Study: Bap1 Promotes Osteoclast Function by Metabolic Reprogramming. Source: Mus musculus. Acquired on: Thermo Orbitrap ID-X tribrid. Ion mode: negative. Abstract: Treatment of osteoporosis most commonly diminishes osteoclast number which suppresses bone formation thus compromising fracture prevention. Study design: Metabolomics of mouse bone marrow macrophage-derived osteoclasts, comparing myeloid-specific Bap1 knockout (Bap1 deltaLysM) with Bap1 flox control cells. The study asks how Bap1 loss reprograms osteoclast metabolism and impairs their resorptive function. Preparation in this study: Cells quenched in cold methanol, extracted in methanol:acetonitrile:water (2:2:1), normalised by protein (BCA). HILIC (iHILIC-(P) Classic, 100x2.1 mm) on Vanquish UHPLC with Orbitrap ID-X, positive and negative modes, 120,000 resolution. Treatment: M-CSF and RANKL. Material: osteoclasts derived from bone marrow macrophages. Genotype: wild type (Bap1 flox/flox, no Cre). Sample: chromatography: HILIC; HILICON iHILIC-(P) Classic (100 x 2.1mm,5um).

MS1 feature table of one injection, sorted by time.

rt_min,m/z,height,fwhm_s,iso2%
7.07,251.041,1.6e4,8,-
7.07,430.206,1.6e4,11,-
7.07,174.957,1.1e4,57,-
7.07,80.965,9.1e3,17,-
7.07,480.566,6.2e3,9,-
7.07,495.602,5.6e3,11,-
7.07,236.024,4.9e3,11,-
7.07,746.279,4.2e3,11,-
7.07,241.012,3.5e3,9,-
7.07,105.019,2.7e3,13,-
7.07,145.062,2.5e3,17,-
7.07,390.199,2.5e3,9,-
7.07,475.229,2.0e3,15,-
7.07,172.063,1.9e3,11,-
7.07,103.004,1.7e3,36,-
7.07,560.137,1.5e3,11,-
7.10,123.902,2.2e4,9,-
7.10,495.100,1.9e4,8,-
7.10,303.168,1.3e3,21,-
7.13,189.052,2.1e4,11,-
7.13,114.936,7.7e3,8,-
7.13,469.543,7.3e3,9,-
7.13,260.137,6.0e3,11,-
7.13,118.041,3.5e3,160,-
7.13,132.868,2.0e3,24,-
7.13,337.082,1.9e3,8,-
7.13,117.038,1.5e3,24,-
7.13,168.050,1.4e3,56,-
7.16,124.007,2.4e4,9,-
7.16,232.130,2.4e4,9,-
7.16,130.087,2.1e4,13,-
7.16,469.545,1.4e4,9,-
7.16,116.928,1.4e4,19,-
7.16,144.975,1.2e4,66,-
7.16,110.985,7.4e3,28,-
7.16,299.173,5.7e3,9,-
7.16,426.012,5.1e3,11,-
7.16,346.125,4.9e3,11,-
7.16,174.041,3.7e3,24,-
7.16,273.157,3.6e3,8,-
7.16,179.056,3.3e3,9,-
7.16,261.038,3.3e3,9,-
7.16,234.914,2.6e3,24,-
7.16,123.020,1.2e3,45,-
7.16,285.271,1.2e3,57,-
7.20,100.986,1.6e4,13,-
7.20,304.034,2.5e3,11,-
7.20,152.002,1.6e3,17,-
7.20,259.141,1.6e3,8,-
7.20,215.056,1.5e3,26,-
7.20,168.991,1.4e3,9,-
7.20,277.129,1.2e3,53,-
7.23,80.965,9.9e3,30,-
7.23,96.977,8.9e3,9,-
7.23,266.088,3.9e3,13,-
7.23,250.057,1.7e3,11,-
7.23,128.072,1.5e3,30,-
7.23,651.098,1.3e3,8,-
7.23,160.040,1.2e3,43,-
7.26,95.980,1.6e4,28,-
7.26,93.001,1.5e4,13,-
7.26,116.072,1.2e4,24,-
7.26,101.024,9.9e3,9,-
7.26,235.954,8.0e3,15,-
7.26,160.025,6.6e3,30,-
7.26,102.020,6.4e3,154,-
7.26,168.981,4.5e3,13,-
7.26,467.035,4.5e3,9,-
7.26,289.033,4.1e3,9,-
7.26,260.125,3.4e3,9,-
7.26,93.019,3.2e3,32,-
7.26,503.163,3.1e3,8,-
7.26,214.833,2.9e3,36,-
7.26,239.140,2.6e3,68,-
7.26,153.031,2.5e3,15,-
7.26,241.060,2.1e3,11,-
7.26,252.925,2.1e3,26,-
7.26,155.947,1.7e3,13,-
7.26,105.046,1.7e3,39,-
7.26,565.011,1.6e3,9,-
7.26,184.061,1.4e3,41,-
7.26,173.118,1.4e3,9,-
7.26,134.865,1.4e3,36,-
7.26,158.944,1.3e3,17,-
7.26,258.922,1.3e3,13,-
7.29,259.023,3.2e4,9,-
7.29,166.054,2.8e4,26,-
7.29,116.035,2.6e4,43,-
7.29,123.902,2.4e4,17,-
7.29,155.002,1.4e4,92,-
7.29,126.905,1.1e4,79,-
7.29,156.946,1.1e4,28,-
7.29,147.030,7.7e3,60,-
7.29,347.168,7.1e3,8,-
7.29,535.039,7.0e3,8,-
7.29,294.083,6.1e3,11,-
7.29,221.060,4.1e3,8,-
7.29,122.907,3.0e3,41,-
7.29,212.835,2.7e3,32,-
7.29,398.131,2.4e3,8,-
7.29,453.076,2.3e3,8,-
7.29,100.004,1.8e3,34,-
7.29,344.110,1.7e3,11,-
7.29,159.031,1.3e3,32,-
7.29,358.126,1.3e3,9,-
7.29,151.040,1.3e3,39,-
7.32,98.025,2.6e4,72,-
7.32,175.036,1.0e4,9,-
7.32,629.137,5.7e3,9,-
7.32,530.174,3.9e3,9,-
7.32,336.050,2.9e3,9,-
7.32,319.044,1.4e3,23,-
7.35,319.162,1.6e4,11,-
7.35,221.155,3.0e3,49,-
7.35,649.077,2.0e3,11,-
7.35,111.045,1.7e3,52,-
7.35,202.079,1.4e3,43,-
7.35,163.051,1.3e3,17,-
7.35,259.119,1.3e3,34,-
7.38,282.020,2.3e4,11,-
7.38,99.020,2.2e4,36,-
7.38,587.031,1.2e4,11,-
7.38,88.988,1.2e4,11,-
7.38,324.037,3.9e3,9,-
7.38,282.522,2.9e3,9,-
7.38,522.044,1.9e3,9,-
7.38,133.052,1.5e3,26,-
7.38,107.036,1.4e3,34,-
7.42,283.098,1.7e3,11,-
7.42,201.113,1.5e3,81,-
7.42,609.013,1.3e3,9,-
7.42,303.233,1.2e3,47,-
7.45,130.087,2.3e4,47,-
7.45,384.033,1.0e4,13,-
7.45,180.522,4.8e3,9,-
7.45,460.028,3.7e3,9,-
7.45,363.047,2.7e3,9,-
7.45,196.013,1.7e3,8,-
7.45,440.029,1.6e3,9,-
7.45,148.044,1.4e3,32,-
7.48,78.959,2.1e4,17,-
7.48,202.120,1.7e4,13,-
7.48,174.957,1.4e4,24,-
7.48,289.115,5.9e3,8,-
7.48,296.123,4.1e3,11,-
7.48,285.132,3.0e3,11,-
7.48,372.117,2.2e3,8,-
7.48,184.002,2.2e3,8,-
7.48,122.036,1.9e3,112,-
7.48,94.993,1.8e3,51,-
7.48,406.015,1.5e3,8,-
7.48,173.045,1.4e3,75,-
7.51,129.019,2.7e4,13,-
7.51,123.902,2.3e4,9,-
7.51,85.030,1.1e4,9,-
7.51,76.970,1.0e4,224,-
7.51,469.053,7.5e3,13,-
7.51,111.009,5.4e3,17,-
7.51,85.004,2.7e3,79,-
7.54,121.041,1.7e4,24,-
7.54,87.009,1.4e4,15,-
7.54,154.947,1.2e4,15,-
7.54,167.058,2.0e3,32,-
7.54,173.013,1.5e3,8,-
7.54,147.056,1.3e3,60,-
7.57,112.052,3.0e4,73,-
7.57,194.906,2.3e4,11,-
7.57,91.030,1.9e4,41,-
7.57,154.965,1.5e4,11,-
7.57,172.958,1.2e4,36,-
7.57,270.029,8.6e3,11,-
7.57,276.932,2.8e3,32,-
7.57,536.070,2.1e3,8,-
7.57,232.925,1.7e3,49,-
7.57,133.052,1.6e3,21,-
7.57,126.020,1.5e3,34,-
7.57,197.958,1.4e3,42,-
7.57,215.093,1.4e3,77,-
7.57,325.184,1.4e3,75,-
7.57,144.020,1.3e3,77,-
7.60,89.024,2.8e4,43,-
7.60,92.025,6.2e3,105,-
7.60,138.971,4.5e3,11,-
7.60,236.106,3.0e3,62,-
7.60,136.051,2.1e3,49,-
7.63,259.023,3.0e4,9,-
7.63,425.081,2.2e4,9,9
7.63,672.802,1.3e4,9,-
7.63,124.007,1.0e4,17,-
7.63,402.995,4.6e3,11,-
7.63,241.060,3.7e3,15,-
7.63,448.198,2.1e3,8,-
7.63,586.060,1.5e3,8,-
7.67,165.040,1.4e4,8,-
7.67,132.995,2.6e3,13,-
7.67,390.981,2.4e3,19,-
7.67,134.895,2.1e3,19,-
7.67,736.852,2.1e3,8,-
7.70,313.004,2.2e4,15,-
7.70,91.030,1.7e4,36,-
